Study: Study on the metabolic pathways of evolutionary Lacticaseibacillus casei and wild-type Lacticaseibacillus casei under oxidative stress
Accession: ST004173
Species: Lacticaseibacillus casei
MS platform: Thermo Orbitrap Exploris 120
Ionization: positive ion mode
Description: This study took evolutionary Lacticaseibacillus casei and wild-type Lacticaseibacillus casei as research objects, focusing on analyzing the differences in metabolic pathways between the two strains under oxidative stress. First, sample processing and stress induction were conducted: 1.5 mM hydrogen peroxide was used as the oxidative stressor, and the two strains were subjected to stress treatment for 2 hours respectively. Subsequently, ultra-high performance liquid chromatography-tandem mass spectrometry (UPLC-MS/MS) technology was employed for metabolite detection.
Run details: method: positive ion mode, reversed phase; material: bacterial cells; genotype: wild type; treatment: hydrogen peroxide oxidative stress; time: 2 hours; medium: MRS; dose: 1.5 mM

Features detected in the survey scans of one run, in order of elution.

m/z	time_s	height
419.233	187	6.0e6
467.297	187	4.0e6
276.150	187	3.3e6
338.171	187	3.2e6
293.184	187	2.9e6
559.271	187	2.5e6
741.848	187	2.4e6
324.146	187	2.3e6
334.140	187	2.3e6
440.754	187	4.5e6
444.562	187	3.2e6
497.710	187	2.8e6
851.388	187	2.8e6
421.207	187	2.3e6
470.263	187	2.1e6
360.213	187	1.9e6
240.152	187	1.1e7
278.658	187	7.1e6
719.356	187	5.2e6
503.246	187	4.2e6
346.223	187	3.5e6
711.261	187	3.0e6
739.371	187	2.4e6
201.123	187	2.2e6
180.638	187	2.1e6
260.161	187	1.5e7
384.772	187	1.0e7
584.268	187	7.0e6
613.331	187	5.6e6
313.661	187	5.0e6
270.192	187	4.5e6
302.207	187	4.5e6
391.208	187	4.3e6
626.316	187	4.2e6
261.144	187	4.2e6
828.372	187	3.7e6
203.139	187	3.4e6
332.218	187	2.8e6
682.809	187	2.7e6
166.086	187	2.5e6
744.353	188	8.8e6
444.222	188	8.5e6
642.310	188	3.9e6
674.316	188	3.8e6
834.394	188	2.3e6
867.900	188	2.2e6
669.358	188	2.1e6
180.136	188	1.2e7
657.327	188	5.1e6
795.708	188	5.1e6
194.139	188	4.7e6
439.225	188	4.1e6
244.657	188	4.0e6
396.177	188	2.7e6
184.618	188	2.5e6
447.227	188	2.1e6
523.261	188	2.1e6
376.187	188	8.5e6
215.655	188	7.9e6
927.782	188	4.8e6
295.165	188	4.0e6
316.187	188	3.1e6
703.656	188	3.0e6
260.197	188	2.8e6
302.171	188	2.6e6
298.186	188	2.5e6
777.866	188	2.2e6
463.712	188	2.2e6
253.128	188	2.2e6
304.187	189	8.5e6
332.182	189	8.0e6
512.283	189	3.7e6
746.856	189	2.5e6
465.735	189	2.2e6
405.198	189	1.9e6
457.218	189	1.9e6
433.209	189	8.8e6
290.171	189	7.5e6
528.278	189	5.7e6
206.095	189	5.3e6
710.862	189	4.2e6
485.250	189	3.9e6
409.187	189	3.3e6
171.113	189	3.1e6
130.065	189	3.0e6
506.297	189	2.9e6
170.060	189	2.7e6
336.156	189	2.6e6
144.081	189	2.5e6
374.228	189	2.5e6
684.273	189	2.3e6
648.815	189	2.1e6
189.068	189	2.1e6
143.073	189	2.0e6
567.288	189	1.9e6
322.176	189	9.4e6
945.438	189	5.8e6
616.294	189	5.2e6
251.665	189	4.8e6
316.197	189	4.8e6
344.228	189	4.7e6
375.223	189	3.3e6
512.241	189	3.1e6
366.200	189	3.0e6
159.092	189	3.0e6
321.152	189	1.9e6
755.357	189	1.3e7
343.198	189	1.1e7
677.326	189	6.9e6
237.123	189	3.5e6
451.240	189	3.4e6
263.173	189	3.3e6
294.145	189	2.6e6
521.277	189	2.5e6
569.623	189	2.3e6
380.182	189	2.2e6
267.134	189	2.0e6
378.182	190	1.3e7
546.770	190	8.7e6
576.278	190	6.7e6
420.240	190	4.7e6
472.277	190	3.0e6
942.913	190	2.9e6
428.158	190	2.5e6
747.359	190	2.2e6
314.207	190	2.0e6
428.250	190	9.7e6
764.363	190	6.5e6
201.045	190	5.4e6
253.118	190	4.0e6
480.199	190	3.9e6
532.257	190	3.7e6
967.486	190	3.1e6
776.701	190	2.5e6
594.244	190	9.6e6
540.793	190	8.6e6
411.235	190	7.7e6
484.246	190	7.4e6
591.275	190	4.3e6
514.281	190	3.5e6
674.800	190	3.3e6
939.927	190	2.5e6
461.261	190	2.4e6
569.289	190	2.4e6
697.340	190	2.2e6
781.356	190	1.9e6
670.836	190	1.9e6
814.882	191	4.2e6
390.187	191	4.2e6
208.647	191	4.1e6
794.379	191	3.6e6
293.191	191	2.3e6
768.538	191	2.2e6
384.772	191	1.4e7
599.299	191	6.1e6
498.243	191	4.5e6
459.245	191	3.2e6
318.202	191	3.1e6
846.746	191	2.8e6
607.297	191	2.5e6
209.139	191	2.5e6
442.215	191	2.4e6
453.234	191	2.4e6
388.219	191	2.1e6
213.123	191	2.0e6
642.321	191	2.0e6
474.743	191	1.9e6
541.597	191	1.9e6
809.415	191	1.9e6
592.273	191	1.0e7
265.196	191	8.2e6
691.329	191	6.1e6
262.119	191	4.9e6
280.129	191	4.4e6
558.276	191	4.3e6
786.363	191	3.8e6
346.234	191	3.7e6
504.230	191	3.6e6
405.212	191	3.6e6
258.661	191	3.2e6
940.428	191	2.9e6
782.372	191	2.9e6
362.192	191	2.6e6
417.709	191	2.3e6
229.658	191	2.1e6
662.819	191	2.0e6
346.198	191	7.7e6
486.256	191	6.2e6
368.145	191	5.3e6
790.375	191	5.1e6
471.256	191	4.1e6
429.234	191	3.8e6
201.123	191	3.7e6
737.340	191	2.8e6
401.240	191	2.7e6
331.198	191	1.9e6
298.520	192	5.0e6
589.287	192	3.8e6
362.759	192	3.7e6
624.337	192	2.6e6
